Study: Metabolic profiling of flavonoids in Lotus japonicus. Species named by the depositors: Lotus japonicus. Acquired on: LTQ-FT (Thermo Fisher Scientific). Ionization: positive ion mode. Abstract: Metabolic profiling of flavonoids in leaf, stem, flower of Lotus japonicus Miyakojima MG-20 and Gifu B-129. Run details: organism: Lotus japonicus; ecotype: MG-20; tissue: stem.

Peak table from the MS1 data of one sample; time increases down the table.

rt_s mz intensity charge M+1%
941 295.1497 1.9e4 1 13
941 577.2211 1.7e4 1 26
941 582.1986 1.7e4 2 44
941 435.6547 1.6e4 2 36
941 271.1878 9.7e3 - -
941 443.6407 9.1e3 - -
942 574.2125 2.8e4 2 44
942 300.1052 2.1e4 - -
942 249.2058 1.4e4 - -
942 235.1802 1.0e4 - -
944 271.1877 1.2e4 - -
945 308.0004 1.3e4 - -
948 249.2058 1.2e4 - -
949 271.1878 9.6e3 - -
950 801.2262 2.3e4 1 31
951 796.2708 3.3e4 1 36
956 308.0004 1.3e4 - -
957 567.1963 2.1e4 1 24
958 300.1052 3.0e4 1 11
958 798.2868 1.6e4 1 36
958 309.9974 1.3e4 - -
959 378.0349 1.9e4 - -
959 435.6547 1.0e4 2 27
960 295.1497 3.6e4 1 15
960 803.2420 1.9e4 1 34
960 577.2211 1.6e4 - -
960 781.2600 1.1e4 1 41
960 249.2058 1.1e4 - -
978 249.2058 1.4e4 - -
985 235.1803 1.5e4 - -
985 271.1878 1.3e4 - -
986 812.9894 1.4e4 1 32
987 814.9867 3.1e4 1 35
987 818.9810 2.0e4 1 35
988 609.2672 2.1e4 1 33
988 304.6404 1.3e4 2 30
989 817.3644 1.6e4 1 35
989 399.1257 1.0e4 - -
991 376.0379 2.3e4 - -
991 309.9975 1.7e4 - -
